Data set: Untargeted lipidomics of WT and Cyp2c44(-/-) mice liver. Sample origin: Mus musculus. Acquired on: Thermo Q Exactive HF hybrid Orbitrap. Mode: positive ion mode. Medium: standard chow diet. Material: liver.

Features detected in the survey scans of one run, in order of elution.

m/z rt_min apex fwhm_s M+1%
361.2735 7.51 2.2e6 5 -
780.5564 7.51 2.2e6 5 54
936.5824 7.51 1.6e6 7 67
843.5208 7.51 1.5e6 5 -
463.2632 7.51 1.4e6 4 -
447.2898 7.51 1.4e6 4 -
410.3625 7.53 7.0e6 5 25
484.4717 7.53 6.3e6 4 28
555.4409 7.53 6.3e6 19 39
468.3500 7.53 5.9e6 5 -
467.4454 7.53 3.0e6 5 -
666.4947 7.53 2.4e6 19 -
333.2058 7.53 2.2e6 7 -
441.2971 7.53 1.9e6 8 -
387.2896 7.53 1.9e6 4 -
832.5346 7.53 1.6e6 5 52
854.5541 7.53 1.3e6 7 52
730.5018 7.53 1.2e6 5 -
754.5042 7.53 1.2e6 4 -
836.5877 7.53 1.1e6 12 53
449.4347 7.53 9.1e5 5 -
470.3833 7.54 6.6e6 5 28
554.5142 7.54 4.3e6 6 38
620.4534 7.54 3.8e6 25 30
419.3487 7.54 3.7e6 5 29
882.5867 7.54 2.7e6 7 61
537.4876 7.54 2.0e6 5 39
901.5452 7.54 1.8e6 4 -
437.3619 7.54 1.5e6 4 -
460.3176 7.54 1.1e6 5 -
825.5474 7.54 1.0e6 5 -
826.5415 7.56 4.5e6 4 52
585.4308 7.56 3.5e6 4 -
880.5710 7.56 1.4e6 5 58
762.5084 7.57 5.3e6 5 52
559.4145 7.57 3.9e6 4 33
776.2339 7.57 2.9e6 3 73
812.5410 7.57 1.7e6 5 55
608.5610 7.57 1.5e6 9 44
624.4509 7.57 1.3e6 13 -
816.5397 7.57 1.1e6 9 -
594.4728 7.57 9.7e5 6 -
539.4453 7.59 7.7e6 5 35
842.5920 7.59 7.5e6 13 48
337.2736 7.59 6.2e6 4 22
830.4981 7.59 5.2e6 4 54
819.5190 7.59 4.2e6 4 48
841.5025 7.59 1.0e6 6 -
606.4482 7.60 6.0e6 5 37
758.5346 7.60 4.5e6 5 48
312.3260 7.60 2.8e6 3 -
788.5229 7.60 2.7e6 5 49
301.2161 7.60 2.5e6 14 -
870.5500 7.60 1.8e6 6 42
822.5321 7.60 1.4e6 14 -
209.1534 7.60 1.3e6 10 -
698.4858 7.60 1.1e6 12 -
616.4588 7.60 9.7e5 3 -
782.5325 7.61 5.3e6 9 45
638.5711 7.61 1.9e6 23 46
221.1535 7.61 9.1e5 53 -
612.1644 7.63 4.9e6 4 53
590.4783 7.63 4.0e6 13 39
668.5103 7.63 3.2e6 11 44
426.8090 7.63 2.6e6 5 65
413.8013 7.63 2.3e6 5 57
990.6437 7.63 9.1e5 5 -
452.3729 7.64 5.9e6 4 -
783.5932 7.64 5.4e6 3 69
640.4145 7.64 4.2e6 4 -
636.4844 7.64 3.2e6 10 41
623.3875 7.64 2.5e6 4 40
886.5601 7.65 8.6e6 5 57
273.2284 7.65 7.5e6 7 13
431.3152 7.65 5.3e6 9 32
602.4156 7.65 3.3e6 2 -
444.3233 7.65 2.7e6 3 -
828.6079 7.65 2.5e6 6 -
407.3516 7.65 2.1e6 4 -
770.5348 7.65 2.0e6 10 52
776.5268 7.65 1.7e6 12 -
698.5376 7.65 1.6e6 10 52
668.4745 7.65 1.6e6 24 46
608.4544 7.65 1.3e6 12 -
656.5807 7.65 1.1e6 23 -
207.1377 7.65 1.1e6 26 -
563.5033 7.65 1.1e6 10 -
684.5039 7.65 9.5e5 11 -
610.4691 7.65 9.2e5 12 -
682.5987 7.65 9.0e5 44 -
629.4402 7.66 8.6e6 4 36
659.3908 7.66 8.3e6 4 40
668.5464 7.66 6.6e6 8 40
786.5656 7.66 6.3e6 5 43
666.5312 7.66 6.0e6 6 52
642.5308 7.66 5.0e6 7 39
441.2969 7.66 4.6e6 4 -
640.5147 7.66 4.2e6 6 45
627.4243 7.66 3.4e6 4 53
756.5197 7.66 3.2e6 9 49
800.5440 7.66 3.2e6 2 47
612.5571 7.66 3.1e6 7 36
808.5481 7.66 2.9e6 6 42
498.4870 7.66 2.7e6 4 -
784.4925 7.66 2.6e6 5 54
498.4514 7.66 2.6e6 5 -
668.4085 7.66 2.5e6 3 -
682.4899 7.66 2.3e6 13 44
730.5016 7.66 2.3e6 5 42
661.4296 7.66 2.0e6 3 -
671.4909 7.66 1.7e6 9 -
647.4858 7.66 1.7e6 4 -
571.4726 7.66 1.6e6 6 -
624.5177 7.66 1.6e6 9 55
645.4712 7.66 1.6e6 4 -
627.4618 7.66 1.5e6 5 -
665.4813 7.66 1.3e6 12 -
670.4533 7.66 1.2e6 8 -
595.4341 7.66 1.2e6 4 -
646.4711 7.66 1.1e6 7 -
463.3388 7.66 1.1e6 3 -
671.4535 7.66 1.1e6 4 -
363.2892 7.66 1.0e6 6 -
381.1884 7.66 9.9e5 3 -
690.5310 7.66 9.6e5 5 -
603.4255 7.68 7.2e6 8 37
814.5609 7.68 7.1e6 4 48
752.5239 7.68 6.7e6 4 47
862.5613 7.68 6.5e6 5 56
792.5768 7.68 5.0e6 4 46
784.5502 7.68 4.2e6 12 54
355.3682 7.68 2.6e6 3 -
613.4454 7.68 2.6e6 5 44
788.5793 7.68 2.4e6 4 -
677.4280 7.68 2.0e6 3 -
836.5842 7.68 2.0e6 8 51
458.3832 7.68 1.8e6 4 -
760.5280 7.68 1.7e6 4 -
746.5379 7.68 1.6e6 4 -
856.5740 7.68 1.6e6 6 58
611.4674 7.68 1.2e6 5 -
215.1794 7.68 1.2e6 3 -
748.5513 7.68 1.1e6 5 -
810.6037 7.68 1.1e6 5 -
205.6373 7.68 1.1e6 3 -
524.3704 7.68 1.0e6 4 -
574.4831 7.68 1.0e6 5 -
693.3972 7.68 9.3e5 3 -
591.4592 7.68 9.0e5 7 -
812.5449 7.69 7.7e6 5 51
780.5557 7.69 7.1e6 4 44
347.1851 7.69 6.6e6 9 25
762.4736 7.69 2.4e6 3 -
611.4302 7.69 2.2e6 6 -
568.5298 7.69 2.2e6 10 -
650.5000 7.69 2.0e6 15 41
405.7854 7.69 1.8e6 6 42
592.4925 7.69 1.7e6 6 -
496.3391 7.69 1.7e6 4 -
609.4140 7.69 1.7e6 5 -
880.6449 7.69 1.6e6 3 -
659.4505 7.69 1.4e6 4 -
587.4999 7.69 1.4e6 4 -
750.5085 7.69 1.2e6 14 -
696.6141 7.69 9.7e5 33 -
874.5858 7.69 9.5e5 4 -
397.1828 7.69 9.4e5 4 -
702.4804 7.69 9.0e5 14 -
582.5456 7.70 8.4e6 9 39
842.5922 7.70 7.3e6 5 51
471.2864 7.70 6.3e6 8 30
654.4944 7.70 5.0e6 9 47
928.6279 7.70 4.2e6 3 56
650.5360 7.70 2.8e6 4 37
887.6383 7.70 2.8e6 6 64
726.5082 7.70 2.7e6 6 39
870.5605 7.70 2.4e6 3 -
874.5380 7.70 2.4e6 3 -
806.5716 7.70 1.8e6 8 44
652.5879 7.70 1.6e6 11 43
585.4136 7.70 1.4e6 7 -
423.3466 7.70 1.3e6 4 -
832.5862 7.70 1.3e6 4 -
597.4509 7.70 1.2e6 4 -
565.5191 7.70 1.1e6 9 -
860.5211 7.70 1.0e6 3 -
740.5254 7.70 9.5e5 16 -
1075.7412 7.70 9.3e5 5 -
621.4359 7.71 8.6e6 5 35
299.2004 7.71 3.6e6 26 21
686.4850 7.71 3.5e6 15 38
1070.7852 7.71 2.9e6 4 67
664.4793 7.71 2.5e6 14 -
615.4993 7.71 1.7e6 4 -
317.2110 7.71 1.4e6 18 -
882.6834 7.73 7.5e6 6 60
670.4896 7.73 3.2e6 9 -
662.4992 7.73 1.5e6 7 -
489.3120 7.73 1.4e6 7 -
627.3610 7.73 1.3e6 8 -
289.2160 7.73 9.5e5 3 -
634.5413 7.73 9.1e5 67 -
519.5126 7.74 2.5e6 4 -
537.5235 7.74 2.5e6 4 -
906.5741 7.74 1.8e6 3 -
455.3283 7.74 1.5e6 3 -
554.5491 7.74 1.2e6 5 -
506.3381 7.74 1.2e6 7 -
538.5197 7.74 1.1e6 16 -
624.5574 7.74 1.1e6 45 -
876.5560 7.74 1.1e6 3 -
456.3495 7.76 1.9e6 6 -
668.6185 7.76 1.7e6 6 48
716.4653 7.76 1.6e6 3 -
673.5290 7.76 1.2e6 5 -
662.5723 7.76 1.0e6 61 -
202.2162 7.77 7.7e6 89 -
788.5469 7.77 4.8e6 5 45
762.5073 7.77 4.1e6 5 48
888.5763 7.77 2.9e6 6 66
564.5347 7.77 2.9e6 4 -
346.2220 7.77 1.1e6 7 -
320.2066 7.77 1.1e6 9 -
322.1859 7.77 1.0e6 13 -
738.5081 7.77 9.9e5 20 -
316.1752 7.77 9.5e5 11 -
665.4332 7.78 5.9e6 4 -
454.3882 7.78 5.5e6 5 33
314.3051 7.78 2.0e6 4 -
824.5439 7.78 2.0e6 4 49
710.4548 7.78 2.0e6 4 40
594.5819 7.78 1.7e6 6 37
681.4273 7.78 1.5e6 3 -
622.5770 7.78 1.2e6 9 -
214.0894 7.78 1.2e6 105 -
297.2786 7.78 1.2e6 4 -
237.0828 7.78 1.2e6 16 -
812.5815 7.80 6.7e6 5 48
482.4924 7.80 3.0e6 4 30
764.5222 7.80 2.4e6 5 54
1129.8017 7.80 1.5e6 3 -
552.5339 7.81 7.8e6 6 39
924.5609 7.81 7.0e6 3 50
806.5335 7.81 5.9e6 6 49
814.5587 7.81 5.5e6 4 36
315.1953 7.81 4.4e6 6 20
702.5075 7.81 4.3e6 4 41
808.5487 7.81 3.3e6 6 -
790.5393 7.81 3.0e6 8 -
885.5497 7.81 2.5e6 4 54
255.1741 7.81 2.0e6 6 -
902.5736 7.81 2.0e6 9 -
782.5749 7.81 1.9e6 14 46
571.4717 7.81 1.7e6 5 -
480.4040 7.81 1.5e6 5 -
603.4607 7.81 1.5e6 18 -
420.4041 7.81 1.2e6 3 -
640.5134 7.81 1.1e6 4 -
666.4586 7.81 9.6e5 5 -
1084.8005 7.81 9.6e5 5 81
710.6305 7.81 9.0e5 18 -
750.5900 7.81 9.0e5 3 -
283.2054 7.82 9.6e6 5 20
539.4450 7.82 7.5e6 5 41
636.5194 7.82 3.0e6 9 38
920.5868 7.82 1.8e6 5 62
463.3778 7.82 1.2e6 3 -
581.4576 7.82 1.1e6 11 -
647.5034 7.82 9.6e5 4 -
752.5232 7.84 6.2e6 4 39
472.3989 7.84 2.8e6 4 31
333.2054 7.84 2.4e6 11 -
700.4993 7.84 1.5e6 5 45
640.5870 7.84 1.4e6 12 37
568.4579 7.84 1.4e6 4 44
632.4904 7.84 1.2e6 5 -
570.5455 7.85 4.2e6 5 39
594.4498 7.85 4.0e6 4 41
712.4705 7.85 2.9e6 4 41
592.4680 7.85 2.6e6 4 -
858.5281 7.85 2.5e6 6 48
836.5421 7.85 1.8e6 4 -
812.5452 7.85 1.8e6 4 52
850.2522 7.85 1.7e6 3 86
908.6987 7.85 1.6e6 6 66
648.5195 7.85 1.6e6 6 48
605.4795 7.85 1.4e6 3 -
746.5344 7.85 1.4e6 3 -
634.5046 7.85 1.3e6 7 -
538.4815 7.85 1.2e6 4 -
736.5721 7.85 1.0e6 11 -
285.2209 7.86 8.8e6 9 -
796.5495 7.86 6.9e6 4 47
339.2888 7.86 4.2e6 4 23
267.2104 7.86 4.2e6 5 24
385.2729 7.86 3.7e6 4 -
445.0009 7.86 2.7e6 3 -
599.4448 7.86 2.5e6 3 -
449.7089 7.86 2.5e6 3 -
760.4919 7.86 2.3e6 6 44
638.5345 7.86 2.2e6 8 40
484.4702 7.86 2.0e6 8 38
576.4644 7.86 1.8e6 6 -
804.6017 7.86 1.8e6 15 -
698.5360 7.86 1.2e6 8 -
724.4694 7.86 1.1e6 3 -
566.4542 7.87 5.6e6 4 27
1112.7666 7.87 5.5e6 3 71
546.4499 7.87 2.4e6 9 -
492.4041 7.87 2.1e6 9 40
864.5764 7.87 1.9e6 6 53
641.3752 7.87 1.8e6 7 39
209.0805 7.87 1.6e6 9 -
846.5649 7.87 1.2e6 5 56
567.4772 7.87 1.1e6 9 -
491.3834 7.87 1.1e6 8 -
931.6429 7.88 6.2e6 6 74
477.4661 7.88 6.1e6 4 30
447.3932 7.88 5.7e6 7 30
444.9946 7.88 5.1e6 4 -
449.7159 7.88 4.9e6 4 -
816.5549 7.88 3.9e6 4 48
796.5125 7.88 2.6e6 4 55
573.4281 7.88 2.6e6 3 -
470.4551 7.88 2.2e6 4 -
448.2907 7.88 2.0e6 6 -
505.4003 7.88 1.5e6 7 -
450.7258 7.88 1.4e6 8 -
468.4769 7.88 1.4e6 8 -
227.6812 7.88 9.4e5 7 -
1068.8054 7.90 8.6e6 4 83
900.5606 7.90 7.3e6 6 50
331.1898 7.90 5.9e6 4 20
506.4185 7.90 2.6e6 9 33
365.3041 7.90 2.5e6 4 -
739.5063 7.90 2.2e6 3 41
620.4897 7.90 2.0e6 17 43
446.0078 7.90 1.8e6 7 -
258.1698 7.90 1.7e6 5 -
580.4567 7.90 1.5e6 7 -
758.5343 7.90 1.2e6 9 -
680.6192 7.90 9.2e5 19 -
566.5498 7.91 9.5e6 4 45
605.4389 7.91 8.5e6 5 38
1142.8131 7.91 6.4e6 5 88
347.1849 7.91 5.8e6 5 -
289.1793 7.91 5.8e6 7 26
445.0121 7.91 5.7e6 9 -
449.6981 7.91 5.5e6 9 -
728.5228 7.91 5.0e6 10 45
652.4789 7.91 4.2e6 11 47
349.2370 7.91 2.6e6 9 25
589.4830 7.91 2.3e6 6 -
549.5217 7.91 1.6e6 4 -
450.7089 7.91 1.6e6 7 -
998.5818 7.91 1.6e6 4 -
437.3260 7.91 1.5e6 6 -
547.4513 7.91 1.4e6 8 -
407.2421 7.91 1.4e6 5 -
349.2009 7.91 1.2e6 6 -
610.5760 7.91 1.0e6 7 -
792.5176 7.91 9.1e5 5 -
808.5127 7.92 9.6e6 4 48
479.4808 7.92 5.5e6 4 30
801.5842 7.92 3.6e6 5 -
914.7272 7.92 1.6e6 7 -
227.6740 7.92 1.2e6 7 -
910.6079 7.92 1.1e6 6 -
565.4607 7.92 9.4e5 9 -
874.5444 7.94 6.0e6 4 57
870.6006 7.94 4.2e6 3 52
1020.8228 7.94 3.3e6 3 -
447.1819 7.94 2.4e6 12 -
459.3460 7.94 2.3e6 9 34
301.2158 7.94 2.3e6 15 23
286.2241 7.94 2.1e6 9 -
652.5143 7.94 2.0e6 8 53
547.5059 7.94 1.9e6 7 -
648.4824 7.94 1.5e6 7 -
1022.8349 7.94 1.4e6 3 -
661.5276 7.94 1.2e6 4 -
203.1790 7.94 1.2e6 6 -
507.4756 7.94 9.3e5 4 -
736.4912 7.95 8.0e6 4 47
841.5791 7.95 2.6e6 6 -
596.5606 7.95 2.1e6 4 51
791.5416 7.95 1.9e6 5 -
219.1376 7.95 1.6e6 3 -
682.4281 7.95 1.4e6 3 -
597.4874 7.95 1.2e6 5 -
642.5303 7.95 1.2e6 4 -
604.4925 7.95 1.2e6 14 -
650.6085 7.95 1.1e6 6 -
444.4039 7.95 1.0e6 3 -
814.5594 7.97 5.6e6 5 59
698.4536 7.97 3.5e6 3 39
526.5174 7.97 3.0e6 4 37
510.4146 7.97 2.2e6 4 -
618.4733 7.97 1.7e6 5 -
509.4909 7.97 1.5e6 3 -
